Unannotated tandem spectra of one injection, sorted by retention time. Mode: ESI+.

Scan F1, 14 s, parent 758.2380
- 147.064	47.4
- 221.083	26.4
- 281.040	66.9
- 281.052	97.1
- 282.055	24.4
- 283.046	22.6
- 341.020	100.0
- 355.073	44.7
- 415.035	47.4
- 430.093	32.1
- 562.982	16.4
- 595.523	16.7
- 635.795	26.2
- 663.654	16.1

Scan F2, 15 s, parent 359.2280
- 157.895	6.0
- 201.884	5.7
- 202.896	10.4
- 210.866	5.4
- 230.891	18.2
- 232.886	5.9
- 236.974	7.5
- 260.881	11.7
- 273.005	5.4
- 302.825	8.4
- 317.179	10.2
- 319.195	100.0
- 320.194	27.5
- 323.217	7.1

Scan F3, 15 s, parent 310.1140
- 84.960	17.3
- 154.892	3.9
- 156.889	67.5
- 157.897	8.8
- 174.901	12.6
- 184.903	4.3
- 186.900	62.3
- 187.903	3.4
- 202.893	9.8
- 202.902	3.9
- 228.893	9.6
- 229.894	3.8
- 230.889	100.0
- 253.106	2.6

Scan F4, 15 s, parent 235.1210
- 92.975	6.4
- 136.923	10.0
- 145.016	19.3
- 152.029	35.6
- 154.013	6.8
- 156.898	6.6
- 178.962	9.6
- 189.042	31.5
- 193.927	9.2
- 194.953	6.9
- 195.928	77.3
- 196.019	100.0
- 197.930	15.8
- 198.030	9.3

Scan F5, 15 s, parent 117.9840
- 61.010	54.2
- 91.051	52.1
- 102.010	100.0

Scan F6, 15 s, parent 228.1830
- 73.942	100.0
- 84.959	30.9
- 90.974	36.6
- 102.938	40.0
- 113.966	34.3
- 133.094	59.4
- 145.923	40.2
- 167.115	33.7
- 168.125	39.4
- 175.965	33.7
- 176.113	72.5
- 190.941	45.1
- 192.984	42.2
- 210.113	33.1

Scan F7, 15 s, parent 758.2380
- 90.977	67.7
- 147.071	21.1
- 158.962	62.4
- 220.929	49.9
- 226.952	94.0
- 281.052	94.3
- 288.917	100.0
- 341.018	30.5
- 350.884	57.2
- 350.902	31.6
- 355.076	17.4
- 418.880	88.3
- 430.104	22.9
- 486.864	44.1

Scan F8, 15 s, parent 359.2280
- 90.976	100.0
- 158.965	34.6
- 245.194	6.5
- 246.858	4.2
- 285.233	5.8
- 319.194	4.5

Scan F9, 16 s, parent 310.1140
- 90.976	100.0
- 128.890	19.2
- 175.038	27.2
- 213.866	19.2
- 224.149	40.6
- 225.081	27.2
- 230.876	22.4
- 230.888	97.6
- 243.174	28.9
- 268.051	18.4
- 268.891	22.6
- 270.141	18.4
- 271.258	18.6
- 295.174	52.3

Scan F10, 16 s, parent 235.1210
- 137.059	23.3
- 156.930	10.8
- 178.008	9.2
- 179.995	11.6
- 180.009	36.6
- 191.111	12.0
- 194.044	13.6
- 195.058	19.3
- 195.075	10.2
- 195.932	100.0
- 196.018	71.5
- 196.961	16.1
- 197.002	21.0
- 198.012	26.1

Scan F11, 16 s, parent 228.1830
- 90.978	100.0
- 101.940	43.9
- 104.070	24.8
- 145.932	32.5
- 158.965	11.6
- 165.102	11.9
- 170.006	14.0
- 184.127	13.7
- 187.981	37.6
- 191.019	27.2
- 210.037	27.8
- 210.120	14.0
- 212.160	12.5
- 214.130	35.8

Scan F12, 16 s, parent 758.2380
- 90.978	35.8
- 158.968	26.3
- 220.915	17.7
- 221.084	26.7
- 226.947	27.3
- 281.049	100.0
- 288.920	20.5
- 342.022	16.7
- 352.896	21.0
- 355.076	18.5
- 356.919	16.1
- 424.894	19.4
- 429.093	15.4
- 461.807	16.6

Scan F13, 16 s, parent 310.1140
- 81.067	18.2
- 111.038	20.6
- 156.890	25.4
- 186.899	42.7
- 209.073	17.3
- 209.870	29.2
- 227.877	21.7
- 228.890	18.0
- 230.894	100.0
- 250.895	28.9
- 270.959	21.7
- 271.127	31.8
- 272.980	32.7
- 276.887	15.9

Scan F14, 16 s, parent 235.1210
- 149.897	14.9
- 151.925	26.7
- 152.028	28.1
- 166.955	17.4
- 174.964	14.4
- 179.104	20.9
- 194.953	100.0
- 195.906	28.1
- 195.933	40.4
- 196.018	80.5
- 197.923	26.1
- 215.933	14.8
- 218.923	19.2
- 235.123	18.9

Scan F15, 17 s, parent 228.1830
- 100.932	43.4
- 118.944	41.9
- 135.011	34.2
- 138.057	24.3
- 145.930	59.6
- 171.913	40.1
- 186.967	26.9
- 187.072	30.7
- 188.024	29.5
- 188.982	41.6
- 189.096	100.0
- 190.097	40.5
- 192.889	42.0
- 210.037	33.1

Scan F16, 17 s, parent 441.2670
- 81.073	74.6
- 248.951	79.0
- 279.019	100.0
- 279.180	55.4
- 279.948	56.7
- 282.969	60.5
- 285.995	49.7
- 307.007	65.6
- 332.999	61.2
- 347.005	86.7
- 348.914	56.0
- 372.982	49.7
- 401.272	50.9
- 426.097	55.4

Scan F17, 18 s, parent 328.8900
- 84.005	34.7
- 162.026	36.2
- 163.037	29.3
- 171.032	51.0
- 195.985	30.4
- 218.996	28.6
- 223.010	34.2
- 225.048	33.7
- 240.952	29.2
- 246.859	100.0
- 254.869	43.2
- 289.003	54.1
- 299.090	39.6
- 313.156	61.2

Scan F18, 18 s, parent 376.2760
- 125.962	35.1
- 153.972	44.8
- 155.024	100.0
- 172.039	38.0
- 172.943	43.7
- 199.984	48.4
- 215.978	39.8
- 243.997	50.2
- 283.126	46.2
- 333.110	46.9
- 336.019	37.6
- 336.165	45.0
- 358.993	36.2
- 360.051	37.1

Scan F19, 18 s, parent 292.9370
- 136.068	30.2
- 150.055	30.7
- 193.143	44.0
- 202.112	45.1
- 218.084	33.7
- 230.086	37.5
- 232.090	63.9
- 250.933	37.3
- 252.042	52.7
- 265.115	48.3
- 274.099	50.2
- 274.111	100.0
- 276.121	85.9
- 278.100	35.0

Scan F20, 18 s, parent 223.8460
- 96.044	38.4
- 108.044	14.5
- 140.961	17.7
- 162.054	37.9
- 163.055	15.4
- 164.069	16.9
- 178.085	35.5
- 181.989	17.0
- 182.081	19.0
- 185.942	21.9
- 186.038	11.9
- 206.079	100.0
- 206.115	13.6
- 208.061	28.4

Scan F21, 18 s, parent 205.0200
- 134.060	38.0
- 147.065	38.5
- 148.074	61.0
- 160.078	44.9
- 162.056	73.1
- 162.087	45.0
- 176.073	61.5
- 178.086	62.2
- 186.054	52.5
- 187.085	36.9
- 188.072	100.0
- 189.071	52.9
- 189.101	39.0
- 190.084	80.7

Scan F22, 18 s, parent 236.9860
- 146.054	19.7
- 151.978	77.8
- 163.056	19.1
- 190.083	68.9
- 195.967	30.9
- 204.065	23.4
- 206.086	21.6
- 208.093	47.2
- 218.082	67.5
- 219.076	23.3
- 220.096	100.0
- 221.099	20.6
- 222.075	27.7
- 222.107	18.2

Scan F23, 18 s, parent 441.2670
- 102.090	35.4
- 223.974	16.2
- 225.003	15.4
- 258.166	15.2
- 271.997	17.8
- 274.980	16.1
- 341.244	14.4
- 356.015	15.2
- 379.039	14.5
- 400.027	28.7
- 402.015	100.0
- 402.034	43.6
- 403.031	35.2
- 404.034	14.2

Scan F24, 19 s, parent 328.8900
- 150.982	54.9
- 161.010	36.9
- 198.989	57.4
- 202.078	37.5
- 246.860	100.0
- 268.097	36.2
- 272.087	43.2
- 287.995	55.2
- 288.026	38.2
- 310.117	76.8
- 312.120	53.2
- 313.132	36.3
- 314.095	51.2
- 314.115	43.5

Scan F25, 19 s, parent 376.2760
- 86.059	56.7
- 200.097	39.2
- 237.056	61.5
- 242.989	47.7
- 251.177	62.2
- 252.104	37.3
- 277.000	38.5
- 312.126	47.3
- 335.163	100.0
- 336.008	73.6
- 336.022	36.5
- 357.010	48.6
- 358.095	74.7
- 362.133	39.2

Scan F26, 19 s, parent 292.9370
- 210.978	51.7
- 218.080	82.6
- 236.093	44.5
- 240.101	43.1
- 253.015	34.1
- 254.091	32.9
- 255.968	37.5
- 273.023	54.9
- 274.100	46.0
- 274.113	57.3
- 275.111	37.3
- 276.090	87.8
- 276.124	53.0
- 278.100	100.0

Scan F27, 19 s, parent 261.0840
- 108.045	29.8
- 150.055	45.2
- 179.974	66.8
- 197.980	37.5
- 201.080	29.7
- 204.065	34.4
- 214.084	30.1
- 218.081	36.2
- 244.056	51.3
- 244.087	45.8
- 244.102	54.4
- 246.113	85.8
- 247.109	36.4
- 261.087	100.0

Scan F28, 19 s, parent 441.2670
- 199.981	8.4
- 222.987	8.1
- 245.983	9.6
- 271.996	11.6
- 289.003	7.9
- 295.911	8.2
- 310.005	10.2
- 315.983	10.5
- 346.002	29.6
- 385.007	14.2
- 399.037	8.6
- 402.023	100.0
- 403.015	16.6
- 413.025	8.8

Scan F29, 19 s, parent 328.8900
- 168.983	40.8
- 172.863	61.9
- 195.979	48.5
- 197.990	48.7
- 198.995	50.0
- 202.871	100.0
- 238.914	38.1
- 241.990	40.8
- 269.985	38.4
- 270.080	51.5
- 291.953	39.7
- 311.096	41.3
- 312.081	49.0
- 313.146	41.8

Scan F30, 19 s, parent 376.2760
- 200.993	21.5
- 219.010	35.5
- 251.177	18.4
- 256.003	21.0
- 296.019	21.5
- 302.007	31.3
- 316.989	21.2
- 333.136	38.4
- 335.170	100.0
- 335.995	24.4
- 336.169	20.9
- 337.183	33.0
- 358.012	16.8
- 359.119	18.1

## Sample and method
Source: Lecanicillium psalliotae
Mass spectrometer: Xevo TQ MS
Study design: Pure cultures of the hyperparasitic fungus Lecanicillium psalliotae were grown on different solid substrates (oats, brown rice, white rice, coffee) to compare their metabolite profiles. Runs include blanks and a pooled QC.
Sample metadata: medium: coffee; strain: H35
Dataset: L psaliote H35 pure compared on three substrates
